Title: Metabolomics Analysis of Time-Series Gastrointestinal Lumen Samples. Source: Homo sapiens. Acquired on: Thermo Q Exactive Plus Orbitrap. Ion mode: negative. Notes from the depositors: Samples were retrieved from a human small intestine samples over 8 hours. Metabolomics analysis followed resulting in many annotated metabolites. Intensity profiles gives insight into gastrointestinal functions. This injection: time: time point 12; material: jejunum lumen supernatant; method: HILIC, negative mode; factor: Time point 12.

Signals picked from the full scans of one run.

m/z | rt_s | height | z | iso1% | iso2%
618.309 | 497 | 2.5e5 | 1 | 28 | 6
207.050 | 497 | 2.4e5 | 1 | 8 | -
242.077 | 497 | 2.3e5 | 1 | 9 | -
529.261 | 497 | 8.6e4 | 1 | 20 | -
100.932 | 498 | 3.0e5 | - | - | -
308.124 | 498 | 8.4e4 | 1 | 19 | -
116.927 | 498 | 3.4e5 | - | - | -
110.984 | 498 | 1.2e5 | - | - | -
78.957 | 498 | 7.8e4 | - | - | -
298.061 | 498 | 2.6e5 | 1 | 11 | 4
379.161 | 498 | 1.9e5 | 1 | 18 | -
115.919 | 499 | 1.6e5 | - | - | -
61.987 | 499 | 1.4e5 | - | - | -
116.927 | 499 | 3.4e5 | - | - | -
275.053 | 499 | 2.3e5 | 1 | 8 | 28
110.984 | 499 | 1.9e5 | - | - | -
277.085 | 499 | 1.2e5 | 1 | 14 | -
499.251 | 499 | 9.0e4 | 1 | 21 | -
132.866 | 500 | 2.2e5 | - | - | -
274.140 | 501 | 2.8e5 | 1 | 15 | -
110.984 | 501 | 2.3e5 | - | - | -
178.971 | 501 | 8.4e4 | - | - | -
304.150 | 501 | 4.5e5 | 1 | 13 | -
235.075 | 501 | 3.8e5 | 1 | 8 | 4
316.150 | 501 | 1.2e5 | 1 | 15 | -
78.957 | 501 | 1.8e5 | - | - | -
289.067 | 501 | 8.5e4 | 1 | 11 | -
127.050 | 501 | 7.6e4 | - | - | -
61.987 | 501 | 1.2e5 | - | - | -
215.103 | 502 | 1.7e5 | - | - | -
133.049 | 502 | 1.4e5 | - | - | -
123.081 | 502 | 8.6e4 | - | - | -
116.927 | 502 | 3.4e5 | - | - | -
360.177 | 502 | 4.5e5 | 1 | 17 | -
373.172 | 502 | 2.9e5 | 1 | 15 | -
380.145 | 502 | 8.6e4 | - | - | -
347.074 | 502 | 7.6e4 | - | - | -
186.037 | 503 | 5.3e5 | 1 | 5 | -
74.023 | 503 | 2.3e5 | - | - | -
75.007 | 503 | 1.4e5 | - | - | -
292.015 | 503 | 7.8e4 | - | - | -
122.074 | 503 | 1.8e5 | 1 | 11 | -
176.008 | 503 | 1.5e5 | - | - | -
138.969 | 503 | 1.4e5 | - | - | -
327.078 | 503 | 7.9e4 | - | - | -
259.090 | 504 | 5.3e5 | 1 | 11 | -
258.978 | 504 | 4.5e5 | 1 | 10 | 3
74.023 | 504 | 3.2e5 | - | - | -
346.161 | 504 | 1.3e5 | 1 | 14 | -
539.137 | 504 | 8.0e4 | 1 | 29 | 41
171.076 | 504 | 7.8e4 | - | - | -
264.122 | 504 | 3.9e5 | 1 | 10 | -
100.932 | 504 | 2.9e5 | - | - | -
122.075 | 504 | 2.0e5 | 1 | 10 | -
264.010 | 504 | 1.9e5 | 1 | 11 | -
460.166 | 504 | 1.7e5 | 1 | 19 | -
345.177 | 504 | 1.3e5 | 1 | 13 | -
75.029 | 504 | 1.2e5 | - | - | -
308.124 | 504 | 1.2e5 | 1 | 12 | -
143.950 | 504 | 1.0e5 | - | - | -
249.061 | 504 | 1.0e5 | - | - | -
233.935 | 504 | 9.7e4 | - | - | -
269.153 | 504 | 9.1e4 | - | - | -
132.866 | 504 | 1.9e5 | - | - | -
233.929 | 504 | 1.3e5 | - | - | -
259.012 | 504 | 9.0e4 | - | - | -
338.135 | 504 | 8.7e4 | 1 | 18 | -
182.056 | 505 | 9.8e4 | - | - | -
191.068 | 505 | 2.2e5 | - | - | -
474.219 | 506 | 8.5e4 | 1 | 23 | -
320.109 | 506 | 9.7e4 | 1 | 20 | -
89.023 | 507 | 3.1e5 | - | - | -
367.138 | 507 | 2.9e5 | 1 | 16 | 29
116.927 | 507 | 2.6e5 | - | - | -
486.256 | 507 | 1.3e5 | 1 | 22 | -
421.174 | 507 | 1.1e5 | 1 | 23 | -
193.034 | 507 | 2.6e5 | 1 | 8 | -
260.124 | 507 | 3.6e5 | 1 | 11 | -
309.108 | 507 | 2.8e5 | - | - | -
302.135 | 507 | 1.2e5 | 1 | 11 | -
227.064 | 507 | 9.7e4 | - | - | -
315.033 | 507 | 7.6e4 | - | - | -
133.049 | 508 | 1.1e5 | - | - | -
61.987 | 508 | 1.1e5 | - | - | -
87.007 | 508 | 7.9e4 | - | - | -
295.093 | 508 | 3.1e5 | 1 | 9 | -
294.109 | 508 | 1.7e5 | 1 | 11 | -
230.114 | 508 | 1.2e5 | - | - | -
388.183 | 508 | 8.3e4 | 1 | 19 | -
274.140 | 509 | 2.7e5 | 1 | 13 | -
271.090 | 509 | 9.0e4 | - | - | -
123.081 | 509 | 2.9e5 | - | - | -
292.097 | 509 | 1.0e5 | - | - | -
545.219 | 510 | 1.3e5 | 1 | 24 | -
101.023 | 510 | 9.3e4 | - | - | -
89.023 | 510 | 3.7e5 | - | - | -
316.150 | 510 | 2.9e5 | 1 | 15 | 3
116.927 | 511 | 2.9e5 | - | - | -
301.151 | 511 | 2.0e5 | 1 | 14 | -
318.166 | 511 | 1.9e5 | 1 | 13 | -
387.187 | 511 | 1.9e5 | - | - | -
464.177 | 511 | 9.7e4 | 1 | 26 | -
185.946 | 511 | 8.4e4 | - | - | -
341.108 | 511 | 6.0e5 | 1 | 13 | 3
349.090 | 511 | 1.7e5 | 1 | 15 | 30
404.103 | 511 | 1.4e5 | 1 | 16 | -
409.095 | 511 | 1.3e5 | 1 | 18 | -
179.055 | 511 | 3.5e5 | 1 | 5 | -
221.066 | 511 | 9.5e4 | 1 | 7 | -
251.076 | 511 | 7.5e4 | - | - | -
346.161 | 512 | 9.7e4 | 1 | 19 | -
61.987 | 512 | 1.1e5 | - | - | -
132.866 | 512 | 2.1e5 | - | - | -
365.146 | 512 | 2.0e5 | 1 | 19 | -
281.087 | 512 | 2.0e5 | 1 | 12 | -
323.112 | 512 | 1.7e5 | 1 | 17 | 28
267.098 | 512 | 1.6e5 | 1 | 15 | -
355.123 | 512 | 8.5e4 | 1 | 15 | -
229.046 | 512 | 8.1e4 | - | - | -
100.932 | 513 | 2.4e5 | - | - | -
455.101 | 514 | 1.2e5 | 1 | 16 | -
290.087 | 514 | 2.6e5 | 1 | 12 | -
100.932 | 514 | 2.5e5 | - | - | -
487.251 | 514 | 1.1e5 | 1 | 21 | -
260.124 | 514 | 9.9e4 | - | - | -
374.156 | 514 | 8.3e4 | 1 | 17 | -
213.087 | 515 | 2.7e5 | - | - | -
253.080 | 515 | 1.9e5 | 1 | 9 | -
116.070 | 515 | 1.2e5 | - | - | -
118.049 | 515 | 1.2e5 | - | - | -
116.927 | 515 | 2.8e5 | - | - | -
132.866 | 516 | 2.2e5 | - | - | -
339.092 | 516 | 1.5e5 | 1 | 9 | -
243.098 | 516 | 1.1e5 | 1 | 11 | -
375.069 | 516 | 2.8e5 | 1 | 13 | 18
385.098 | 516 | 2.2e5 | 1 | 16 | -
61.987 | 516 | 1.2e5 | - | - | -
89.023 | 516 | 3.7e5 | - | - | -
145.060 | 516 | 1.2e5 | - | - | -
116.927 | 517 | 2.8e5 | - | - | -
133.049 | 517 | 1.1e5 | - | - | -
87.007 | 517 | 7.9e4 | - | - | -
134.864 | 517 | 1.7e5 | - | - | -
65.013 | 517 | 1.1e5 | - | - | -
340.127 | 517 | 9.2e4 | 1 | 12 | 35
359.156 | 517 | 8.7e4 | 1 | 11 | -
349.090 | 517 | 7.7e4 | - | - | -
172.957 | 518 | 9.8e4 | - | - | -
61.987 | 518 | 1.3e5 | - | - | -
102.955 | 518 | 8.8e4 | - | - | -
248.960 | 518 | 7.9e4 | - | - | -
89.023 | 518 | 3.4e5 | 1 | 4 | -
116.927 | 518 | 2.8e5 | - | - | -
132.866 | 518 | 2.0e5 | - | - | -
391.100 | 518 | 9.6e4 | - | - | -
643.341 | 519 | 2.2e5 | 1 | 31 | 8
375.187 | 519 | 1.6e5 | 1 | 19 | -
133.049 | 520 | 1.1e5 | - | - | -
676.293 | 520 | 7.6e4 | 1 | 33 | -
373.172 | 520 | 2.3e5 | 1 | 16 | -
288.119 | 520 | 7.6e4 | - | - | -
306.082 | 520 | 3.3e5 | 1 | 13 | -
232.025 | 520 | 1.8e5 | 1 | 9 | -
274.140 | 520 | 7.9e4 | - | - | -
265.093 | 521 | 2.0e5 | 1 | 13 | -
115.919 | 521 | 1.1e5 | - | - | -
229.082 | 521 | 8.7e4 | 1 | 11 | -
172.087 | 521 | 1.5e5 | 1 | 7 | -
127.050 | 522 | 1.7e5 | - | - | -
245.042 | 522 | 1.2e5 | - | - | -
216.098 | 522 | 8.5e4 | - | - | -
264.108 | 522 | 8.2e4 | 1 | 13 | -
230.114 | 522 | 4.8e5 | 1 | 8 | -
213.048 | 522 | 3.7e5 | 1 | 7 | -
346.161 | 522 | 2.5e5 | 1 | 17 | -
242.079 | 522 | 2.2e5 | - | - | -
332.145 | 522 | 1.2e5 | - | - | -
359.156 | 522 | 9.7e4 | 1 | 17 | -
100.932 | 522 | 2.5e5 | - | - | -
128.034 | 522 | 2.3e5 | - | - | -
402.163 | 522 | 1.6e5 | - | - | -
360.140 | 522 | 8.2e4 | 1 | 21 | -
331.994 | 523 | 1.7e5 | 1 | 18 | -
374.156 | 523 | 1.4e5 | 1 | 15 | -
407.195 | 523 | 8.5e4 | - | - | -
127.050 | 523 | 5.7e5 | 1 | 6 | -
237.061 | 523 | 2.3e5 | 1 | 9 | -
131.075 | 523 | 2.2e5 | 1 | 6 | -
361.172 | 523 | 1.7e5 | 1 | 20 | -
132.081 | 523 | 1.0e5 | - | - | -
492.208 | 523 | 9.0e4 | 1 | 30 | -
291.130 | 523 | 8.2e4 | - | - | -
543.277 | 524 | 4.9e5 | 1 | 29 | 7
318.143 | 524 | 4.6e5 | 1 | 11 | -
201.087 | 524 | 4.5e5 | 1 | 7 | -
313.112 | 524 | 3.8e5 | 1 | 10 | -
323.175 | 524 | 1.6e5 | 1 | 12 | -
487.177 | 524 | 1.5e5 | 1 | 22 | -
572.267 | 524 | 1.4e5 | 1 | 23 | -
337.026 | 524 | 1.2e5 | 1 | 18 | -
